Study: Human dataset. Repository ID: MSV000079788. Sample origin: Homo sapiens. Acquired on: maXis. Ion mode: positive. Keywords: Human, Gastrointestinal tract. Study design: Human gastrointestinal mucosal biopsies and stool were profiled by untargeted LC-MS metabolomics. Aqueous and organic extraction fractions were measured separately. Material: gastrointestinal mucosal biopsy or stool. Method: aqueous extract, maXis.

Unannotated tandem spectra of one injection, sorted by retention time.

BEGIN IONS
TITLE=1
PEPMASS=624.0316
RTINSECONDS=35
393.9690 3
455.9849 3
475.9908 3
477.9882 5
540.0042 11
558.0148 4
622.0288 100
624.0329 2
END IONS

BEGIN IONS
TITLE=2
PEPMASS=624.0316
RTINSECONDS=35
393.9697 3
455.9850 2
475.9905 3
477.9877 5
540.0042 11
558.0151 4
622.0286 100
624.0322 2
END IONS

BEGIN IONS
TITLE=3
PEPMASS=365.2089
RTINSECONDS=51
129.1024 88
130.0857 41
141.0668 22
141.1021 44
142.1041 15
147.1124 63
157.0960 100
167.0807 20
169.0956 25
170.0996 14
173.1313 13
185.0920 79
185.1645 72
186.0959 13
195.0752 12
212.1371 18
213.1597 12
226.1180 15
238.1166 20
244.1254 15
245.1130 16
253.1638 13
256.1259 19
262.1385 82
263.1400 21
284.1230 52
315.1621 12
333.1728 34
END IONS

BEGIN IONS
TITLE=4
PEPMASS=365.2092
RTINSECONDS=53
129.1018 40
130.0846 18
141.1002 32
147.1121 44
157.0960 68
159.0775 7
167.0802 15
169.0966 10
170.0964 9
173.1277 8
185.0898 50
185.1634 46
188.0703 7
209.0926 19
212.1384 7
213.1593 12
226.1170 22
238.1174 13
239.1196 7
244.1281 16
245.1132 9
256.1264 15
262.1387 100
284.1249 30
285.1229 11
302.1353 9
333.1757 27
343.1533 11
END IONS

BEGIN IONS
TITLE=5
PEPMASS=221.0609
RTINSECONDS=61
102.9349 8
107.0562 17
108.0682 15
109.0719 7
111.9681 8
120.0865 9
121.0289 33
128.9797 10
129.1015 9
132.0817 9
137.0460 16
140.9949 7
142.0700 10
147.1212 10
149.0225 100
150.0360 7
158.0358 9
159.0896 9
168.0391 8
172.9529 7
185.0809 22
186.0866 22
187.0938 13
189.1462 8
194.9362 7
207.0897 7
208.1552 7
216.8915 8
END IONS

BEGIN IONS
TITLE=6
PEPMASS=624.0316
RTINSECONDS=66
393.9690 3
455.9855 3
475.9911 3
477.9875 5
540.0048 11
558.0139 3
622.0289 100
END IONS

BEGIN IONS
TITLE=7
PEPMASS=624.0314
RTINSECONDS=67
393.9684 3
413.9757 2
455.9853 3
475.9915 3
477.9866 5
540.0043 12
558.0146 4
622.0291 100
624.0323 2
END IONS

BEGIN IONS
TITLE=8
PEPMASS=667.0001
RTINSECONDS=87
128.0512 2
227.9601 2
244.1500 3
267.9349 3
290.0121 3
393.9677 5
404.9100 2
414.0405 3
415.9778 2
418.4854 2
422.0632 2
455.9991 2
460.0425 2
477.9834 4
540.0029 12
541.0078 3
558.0144 5
602.0114 2
622.0259 100
622.1243 4
623.0258 11
624.0394 2
END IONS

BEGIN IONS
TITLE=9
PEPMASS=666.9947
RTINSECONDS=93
83.9760 2
112.0544 2
152.0591 4
190.0468 2
232.1388 2
331.9542 2
333.9501 4
383.6810 2
393.9789 2
415.9778 4
440.4230 2
477.9922 3
540.0081 13
558.0116 4
610.1375 2
621.9392 2
622.0264 100
622.8411 2
623.0303 13
624.0350 4
END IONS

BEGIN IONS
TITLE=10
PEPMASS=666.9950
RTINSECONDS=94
112.0523 5
152.0541 4
168.0028 3
188.0053 3
212.1027 3
213.9159 3
243.9327 3
308.9464 3
331.9493 3
378.0947 3
409.3260 3
430.9343 3
455.9864 4
472.3126 3
477.9889 6
478.0973 3
491.8200 3
495.9991 3
499.9780 3
540.0010 22
558.0201 4
567.2451 3
602.0184 4
606.2354 4
621.4379 5
622.0274 100
622.1144 4
623.0287 27
END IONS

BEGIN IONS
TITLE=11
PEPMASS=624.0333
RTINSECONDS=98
393.9695 3
415.9707 2
455.9854 3
475.9915 2
477.9874 4
540.0041 12
558.0134 4
622.0287 100
624.0311 2
END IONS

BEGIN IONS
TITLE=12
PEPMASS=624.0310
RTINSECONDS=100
393.9694 3
413.9753 2
415.9707 2
455.9858 3
475.9922 3
477.9879 5
540.0037 12
558.0140 4
622.0289 100
624.0312 2
END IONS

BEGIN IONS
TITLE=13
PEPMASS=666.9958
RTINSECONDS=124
127.9927 3
152.0579 5
188.0134 4
331.9454 3
349.9259 3
354.9470 4
355.2034 3
362.9892 3
367.9710 3
389.3434 3
393.9671 5
398.1270 3
415.9673 7
455.9788 4
477.9815 3
484.7089 4
507.1369 3
540.0046 12
558.0137 4
582.0057 3
602.0223 6
618.4584 3
621.7868 3
622.0287 100
622.1131 4
622.3747 3
623.0292 20
629.5161 3
END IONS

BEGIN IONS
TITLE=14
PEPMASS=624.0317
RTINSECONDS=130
331.9516 2
393.9692 3
455.9853 2
475.9930 3
477.9878 5
540.0048 13
558.0144 4
622.0289 100
624.0317 2
END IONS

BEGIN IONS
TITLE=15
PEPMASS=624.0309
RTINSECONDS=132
393.9700 4
413.9755 2
455.9851 3
475.9919 4
477.9879 6
540.0050 13
558.0152 4
622.0290 100
END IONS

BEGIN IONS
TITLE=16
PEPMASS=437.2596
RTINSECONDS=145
112.0487 14
112.0878 29
115.0870 34
128.0842 16
129.0653 17
129.1019 69
130.0853 38
136.0731 14
147.1127 27
173.1265 31
195.1127 14
201.1140 16
211.1546 14
225.1224 29
228.1816 32
240.1364 17
253.1649 100
257.1607 19
258.1434 23
315.1639 14
339.2136 14
357.2267 24
371.2404 24
372.2427 15
381.2304 14
399.2333 100
417.2572 14
437.2614 20
END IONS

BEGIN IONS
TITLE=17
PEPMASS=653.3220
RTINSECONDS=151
110.0685 9
120.0788 20
129.1068 11
144.0753 10
152.0515 11
158.0897 23
175.1182 17
209.1401 10
214.1137 10
218.0906 10
221.0980 12
235.0614 11
240.0152 11
259.1110 20
259.1337 12
268.1205 10
277.1194 9
298.1487 10
302.0743 10
344.6512 11
463.2309 12
498.2860 10
586.7733 10
602.0206 10
622.0205 12
650.0897 10
651.3574 10
653.3203 100
END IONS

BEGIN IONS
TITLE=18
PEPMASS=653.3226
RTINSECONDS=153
52.0614 16
112.0829 15
115.0909 18
120.0818 43
136.0602 19
147.0538 15
157.0940 15
158.0959 15
175.1231 15
187.1423 17
199.1046 26
250.0901 17
259.1021 27
259.1487 19
276.1694 21
288.0522 15
351.1578 15
358.2106 15
360.1808 43
397.1758 15
422.4105 17
434.3908 15
481.2012 16
485.1774 23
517.2046 19
543.2696 14
609.2939 17
653.3186 100
END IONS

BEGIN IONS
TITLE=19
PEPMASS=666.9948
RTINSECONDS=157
101.0780 7
112.0518 12
136.0611 7
141.1091 8
152.0548 10
251.1160 6
271.0710 6
295.1087 6
329.1471 7
333.1867 6
347.6653 6
352.0106 6
362.0432 6
450.1078 7
455.9868 6
456.0171 7
499.1251 6
519.9947 6
527.6451 7
540.0043 16
540.1016 6
541.0157 10
602.0107 7
603.0211 9
621.7404 6
622.0260 100
623.0310 21
624.0461 6
END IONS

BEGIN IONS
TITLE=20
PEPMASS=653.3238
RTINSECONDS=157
120.0802 29
120.0969 14
152.0544 13
158.1015 9
164.0544 10
172.1096 9
187.1042 15
189.1490 10
202.8326 10
215.1489 9
238.1158 16
259.1077 11
259.1383 12
278.1205 9
289.1630 10
360.1591 12
360.1864 12
377.2126 9
378.1625 14
379.1855 12
461.1962 14
478.7365 11
526.4951 11
551.2864 10
592.7930 11
611.2936 10
635.3578 10
653.3224 100
END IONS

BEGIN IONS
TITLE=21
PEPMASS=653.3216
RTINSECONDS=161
112.0881 6
116.0686 9
120.0803 17
141.0681 6
159.0796 7
167.0646 6
175.1181 12
185.0891 10
187.1423 7
221.1245 7
259.1079 13
259.1427 9
261.1554 6
276.1662 14
277.1177 10
294.1260 6
332.1592 8
342.1835 8
346.1492 9
350.1690 8
360.1508 6
378.1744 6
405.7025 6
461.1965 6
609.2891 7
635.3063 8
647.3402 7
653.3202 100
END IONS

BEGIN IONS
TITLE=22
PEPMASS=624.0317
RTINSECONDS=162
331.9525 2
393.9691 3
413.9755 2
455.9853 2
475.9916 3
477.9880 5
540.0047 11
558.0147 3
622.0289 100
END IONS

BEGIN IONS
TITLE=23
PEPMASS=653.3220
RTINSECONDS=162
100.0514 22
120.0819 44
129.0880 19
136.0715 19
152.0547 23
159.0997 16
167.0749 16
173.0915 16
175.1186 30
185.0964 20
212.1114 16
227.1207 16
231.1021 21
240.0921 16
259.1081 40
259.1403 18
279.3010 18
314.1835 17
324.1182 19
329.0488 25
360.1526 22
378.1991 16
437.0878 16
444.8265 17
489.2798 21
490.1507 21
530.3057 20
653.3244 100
END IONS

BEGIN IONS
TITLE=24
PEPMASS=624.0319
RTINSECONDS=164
393.9692 2
455.9864 2
475.9920 3
477.9882 5
540.0041 11
558.0147 3
622.0293 100
END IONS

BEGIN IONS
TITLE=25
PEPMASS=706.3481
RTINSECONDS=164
105.0649 41
126.0549 15
169.0928 13
175.1183 15
181.0607 25
199.0705 22
209.0913 24
213.0839 20
216.0961 100
233.1198 29
257.1281 20
268.1618 14
284.1260 17
309.1176 15
316.1577 15
327.1267 15
344.1545 63
345.1581 15
396.1586 14
417.2191 16
472.9609 14
518.2671 17
575.2898 21
589.7958 14
590.3011 12
602.0161 24
622.0486 14
644.0002 17
END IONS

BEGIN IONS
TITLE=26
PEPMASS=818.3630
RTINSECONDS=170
132.0477 12
136.0759 22
175.1163 18
199.1130 16
213.0533 13
213.0940 17
223.1047 18
310.1390 12
316.1432 12
358.1316 11
364.1453 14
394.1595 13
426.6987 12
480.2860 13
481.0792 12
489.0644 12
577.0491 13
585.2912 13
585.6712 12
586.3737 13
622.0232 22
672.2972 12
672.5962 12
686.3318 12
756.0211 16
760.7835 11
766.8264 12
818.3652 100
END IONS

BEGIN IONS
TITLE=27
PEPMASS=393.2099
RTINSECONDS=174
119.0514 6
120.0787 7
129.1036 15
136.0625 30
158.1109 7
179.0483 9
181.0972 10
197.1257 9
198.0654 7
198.1002 9
199.1411 8
203.0479 8
214.0915 7
239.1112 14
243.0871 9
277.1282 21
278.1323 7
285.1603 8
309.1453 10
311.1621 8
323.1549 6
325.1445 8
329.1768 8
331.2195 8
335.0979 7
347.1832 13
362.1528 7
393.2059 100
END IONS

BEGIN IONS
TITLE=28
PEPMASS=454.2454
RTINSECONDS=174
98.0455 16
102.0596 16
110.0715 25
110.0887 15
129.0598 15
129.1018 34
130.0665 18
132.0783 30
136.0749 100
137.0773 31
143.0446 21
160.0941 19
173.1289 19
175.1194 21
187.1088 36
202.0809 19
204.1347 16
216.0985 38
227.1070 14
233.0869 15
244.0901 43
244.1363 16
249.1621 20
315.1288 42
362.1339 16
382.2483 20
390.1294 20
407.1541 15
END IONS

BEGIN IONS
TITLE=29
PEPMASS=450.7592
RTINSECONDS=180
101.0720 31
120.0780 39
129.1022 62
130.0501 33
130.1055 42
136.0759 100
138.0882 30
143.1168 36
157.0608 34
158.0921 59
159.0962 31
169.0971 31
175.1203 31
187.1066 55
199.1826 37
200.1388 40
201.1210 55
210.1221 37
215.1023 56
229.1176 67
230.1172 32
258.1476 35
273.1170 35
274.1110 31
275.1674 64
297.1453 30
314.1761 32
404.1468 31
END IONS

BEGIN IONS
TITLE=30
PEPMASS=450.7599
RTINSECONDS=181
129.1008 100
130.0516 14
136.0751 57
147.0744 19
152.0568 20
158.0911 23
169.0946 15
173.1270 19
183.1155 21
187.1074 41
199.1823 24
200.1362 42
200.1831 16
201.1221 37
210.1237 14
211.1080 14
215.0998 43
228.1328 25
229.1153 43
270.1626 13
275.1703 38
278.1147 15
297.1512 22
314.1852 28
331.2018 15
341.2220 13
346.2065 19
442.2725 20
END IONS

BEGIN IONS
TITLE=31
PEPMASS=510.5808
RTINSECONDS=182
93.0428 20
101.0701 26
110.0711 84
136.0744 100
152.0557 24
157.1327 21
173.0918 26
175.1178 48
176.1199 29
181.1083 41
192.0751 21
201.0865 22
209.1024 36
227.0972 22
244.1470 22
248.1140 24
266.1248 55
269.1280 21
296.1613 19
298.1574 19
304.1588 36
337.1976 20
365.1888 25
400.2118 25
417.2449 54
418.2574 19
488.2804 45
489.2842 22
END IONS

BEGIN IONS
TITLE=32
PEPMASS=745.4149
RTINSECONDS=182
101.0880 12
124.0367 13
201.0897 15
204.0887 19
225.1221 15
226.1213 12
253.1666 39
258.1018 17
318.1575 12
334.2034 13
368.8792 13
370.0981 14
399.2253 14
454.2852 18
493.2450 13
519.2228 13
525.6973 13
555.5980 13
567.3068 12
601.7022 14
618.8442 13
685.9622 12
688.0723 13
705.9772 14
709.2350 14
729.3862 16
742.3488 13
745.4164 100
END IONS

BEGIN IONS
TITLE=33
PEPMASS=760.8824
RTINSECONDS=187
110.0709 19
169.0960 35
195.0755 20
240.1309 45
241.0823 22
266.1161 17
306.1064 17
311.1675 20
316.1118 18
324.1153 20
337.1888 19
342.1276 100
360.1351 21
385.1627 17
408.2181 20
413.1633 72
414.1697 41
431.1753 44
436.2291 18
444.2433 19
541.2986 55
602.0255 36
612.3342 23
622.0277 17
677.9515 32
695.9649 36
721.9555 17
739.9548 27
END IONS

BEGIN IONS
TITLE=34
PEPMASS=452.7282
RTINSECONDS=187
110.0709 28
115.0816 13
129.1017 33
136.0754 100
137.0777 13
141.1012 13
143.1174 15
147.1115 17
155.0796 23
156.0777 20
169.0967 14
175.0690 23
175.1186 29
176.1252 13
183.1483 32
193.0998 17
211.1437 13
215.1100 13
227.0856 13
232.1370 15
253.0865 14
270.1702 33
313.1999 14
345.2246 20
407.1338 13
409.2283 13
425.2489 18
442.2735 46
END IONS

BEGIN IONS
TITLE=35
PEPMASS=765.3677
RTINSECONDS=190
110.0710 100
155.0904 12
164.1193 10
175.1180 40
181.1061 22
192.0766 11
209.1026 28
238.1298 10
258.1049 13
266.1232 17
269.1225 14
337.1594 16
337.1979 53
338.1964 9
365.1905 53
366.1946 10
408.2317 21
418.2162 9
436.2298 30
488.2810 13
622.2935 21
651.8030 32
652.2989 13
687.3195 13
716.3364 12
745.3779 14
746.3858 9
765.3693 88
END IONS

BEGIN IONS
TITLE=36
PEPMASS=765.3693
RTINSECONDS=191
110.0709 73
136.0871 12
175.1198 33
181.1077 30
209.1023 59
238.1281 10
248.1122 11
258.1084 15
266.1257 21
280.1381 10
337.1974 62
365.1910 51
366.1889 11
408.2332 30
409.2294 13
436.2275 49
437.2320 14
488.2773 15
493.2451 12
622.2907 17
651.8053 38
652.3052 22
687.3226 14
695.9698 10
716.3322 12
745.3802 14
746.3829 10
765.3706 100
END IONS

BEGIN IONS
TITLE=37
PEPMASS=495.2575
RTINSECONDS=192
110.0700 25
127.0872 20
130.0668 26
136.0750 45
138.0600 22
145.0599 20
155.0822 43
157.0963 23
159.0766 35
166.0832 17
173.1283 100
174.1316 25
185.0924 17
187.1080 17
198.0857 17
203.0997 67
212.1385 19
235.1190 30
238.1127 17
243.1266 19
251.1490 17
257.1259 17
258.1450 25
339.1305 19
361.1939 17
432.2433 18
474.2699 18
485.2762 21
END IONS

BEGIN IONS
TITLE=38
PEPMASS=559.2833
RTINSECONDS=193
102.0550 20
110.0710 31
120.0783 21
129.1018 37
130.0477 18
136.0613 22
139.0498 18
169.0627 16
175.1176 28
185.0917 29
191.0759 17
199.1059 16
203.1018 100
207.1256 16
212.1398 16
220.1797 15
235.1184 19
250.1228 19
258.1064 16
266.1121 32
301.1197 16
306.6654 16
308.1434 19
318.1270 35
445.2547 16
461.7540 16
500.2246 31
542.2787 19
END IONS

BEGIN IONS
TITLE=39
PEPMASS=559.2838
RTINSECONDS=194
110.0709 31
129.1016 35
130.0483 12
141.0662 15
166.0596 19
175.1173 13
185.0909 44
203.1015 100
204.1048 22
207.1215 13
209.0978 12
212.0999 12
212.1393 12
235.1174 21
258.1000 13
265.0845 17
266.1138 32
300.1159 13
306.6668 14
318.1294 12
348.1732 13
445.2569 13
449.2292 18
471.2493 14
472.2264 34
473.2298 14
499.2367 12
500.2228 39
END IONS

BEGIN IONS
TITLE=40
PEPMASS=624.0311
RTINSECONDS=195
393.9687 3
455.9866 2
475.9925 2
477.9874 4
540.0047 12
558.0143 4
622.0290 100
END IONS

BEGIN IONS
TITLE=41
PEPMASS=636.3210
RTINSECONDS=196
110.0707 22
127.0870 19
155.0814 25
172.1074 7
185.0929 14
203.1018 100
204.1052 15
207.1278 6
213.0839 11
223.1549 7
226.1157 10
235.1176 10
265.1266 9
266.1095 8
283.1384 17
318.1272 9
340.1605 9
389.1888 8
445.2537 7
472.2307 7
502.2789 8
503.2716 6
535.2734 7
544.3190 9
573.3447 10
601.3456 7
607.8081 6
633.3351 6
END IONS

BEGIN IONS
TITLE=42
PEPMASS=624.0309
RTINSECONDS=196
393.9695 3
455.9846 2
475.9904 3
477.9868 5
540.0046 11
558.0136 4
622.0289 100
624.0315 2
END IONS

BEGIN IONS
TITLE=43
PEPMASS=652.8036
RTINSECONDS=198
101.0680 25
102.0553 15
126.0610 16
129.1017 100
130.0883 22
147.1108 19
152.0557 22
175.0848 19
184.1066 15
203.1476 21
209.0958 15
213.0880 37
215.1382 18
226.1167 60
227.0657 22
244.1290 33
258.1447 31
259.1495 19
276.1525 43
286.1795 15
313.1427 20
355.1657 24
373.1682 15
544.2031 25
554.2405 17
567.2912 20
585.2614 15
652.8051 51
END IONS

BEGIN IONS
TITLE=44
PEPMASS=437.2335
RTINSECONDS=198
110.0710 8
119.0471 9
120.0795 19
127.0500 10
128.1052 7
129.1012 29
130.0886 8
136.0721 9
136.9320 7
140.0789 9
141.1039 9
147.1098 8
169.0961 8
171.1105 8
173.1274 9
215.1346 7
226.1213 16
227.1117 9
244.1617 8
258.1391 8
259.1400 9
273.1114 7
331.1290 8
341.1412 9
366.1950 8
370.1839 7
433.1985 10
437.2334 100
END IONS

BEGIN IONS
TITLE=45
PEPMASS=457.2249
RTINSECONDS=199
116.0713 22
120.0797 61
127.0477 25
127.0842 27
129.1043 48
136.0759 100
138.0914 18
147.1098 18
155.0806 28
156.0791 18
173.0916 20
175.1163 41
183.1129 18
185.1074 19
187.1423 18
197.1279 27
201.0839 23
201.1201 45
225.1285 19
226.1524 24
227.1708 22
243.1311 19
245.1317 19
253.1275 28
269.1250 22
350.1815 18
358.1733 31
375.1972 17
END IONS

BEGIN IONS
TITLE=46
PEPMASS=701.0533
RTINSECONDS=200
129.0654 22
129.1015 56
147.1122 26
155.0763 16
189.0874 18
197.1631 15
213.0930 14
217.0826 22
226.1543 27
244.1636 100
245.1699 31
270.1408 15
286.1039 15
290.0912 15
301.1135 14
357.2477 20
415.2145 15
430.1404 14
512.2970 15
512.7953 16
521.3076 14
521.8037 29
522.3007 15
556.8276 15
570.8466 33
622.0287 20
688.3372 18
701.0515 26
END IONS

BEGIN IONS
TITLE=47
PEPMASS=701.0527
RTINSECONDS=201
129.1026 42
130.0847 9
147.1126 17
189.0854 15
197.1647 11
203.1208 11
217.0825 26
226.1534 27
227.1355 10
241.1250 8
244.1648 100
290.0945 8
357.2432 11
456.3103 9
464.7600 9
488.1591 14
507.3062 10
512.3049 14
518.2162 8
521.3038 16
521.8064 11
556.8378 11
570.8439 11
571.3487 9
571.8374 9
605.2257 11
646.3911 12
701.0505 16
END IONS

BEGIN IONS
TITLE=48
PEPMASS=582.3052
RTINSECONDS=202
110.0711 57
120.0806 100
129.1011 92
131.0945 20
136.0743 20
147.1107 34
148.0635 20
155.0813 21
157.0974 21
164.0392 19
187.0790 19
198.0823 22
207.1171 41
211.7990 19
226.1496 25
227.1126 44
244.1667 57
278.1099 22
284.1272 21
302.1243 20
322.1874 26
324.1277 25
360.1488 20
397.1682 20
463.5328 20
464.1792 22
514.2787 27
558.0123 25
END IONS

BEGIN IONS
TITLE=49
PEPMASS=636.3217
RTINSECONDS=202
101.0709 5
110.0712 12
127.0863 24
155.0812 21
172.1072 6
185.0912 9
203.1019 100
204.1056 10
213.0863 8
223.1533 4
226.1177 8
235.1194 8
248.1015 7
255.1450 6
265.1294 7
266.1118 8
283.0916 5
283.1387 7
300.1181 4
318.1279 13
336.1673 6
340.1599 9
361.1983 4
389.1893 6
445.2535 6
472.2292 5
502.2736 8
601.3434 6
END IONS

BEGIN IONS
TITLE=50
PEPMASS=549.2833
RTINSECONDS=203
120.0807 50
129.1011 100
136.0740 36
143.1164 42
155.0822 32
157.0973 21
171.1096 25
173.1241 25
175.1198 23
184.0634 28
185.0898 33
185.1132 19
203.0979 25
211.1489 19
220.1326 25
226.1517 19
230.1109 19
231.1285 20
265.1378 20
283.1265 26
286.1460 19
329.1535 22
332.1921 21
380.1813 22
389.2338 20
426.2063 22
497.3105 26
534.3063 35
END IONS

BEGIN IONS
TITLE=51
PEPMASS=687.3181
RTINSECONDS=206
102.0530 43
110.0724 49
129.1015 26
136.0744 28
148.0600 33
157.1327 35
169.0979 27
171.1123 27
183.1473 100
185.0888 30
201.0868 55
203.1013 35
209.1019 26
211.1418 45
231.0948 45
258.1045 36
261.1431 55
285.0185 28
337.1958 30
355.1949 40
408.1525 34
436.2249 29
466.2397 27
521.7305 39
522.2348 32
557.7433 26
571.3101 31
602.0119 42
END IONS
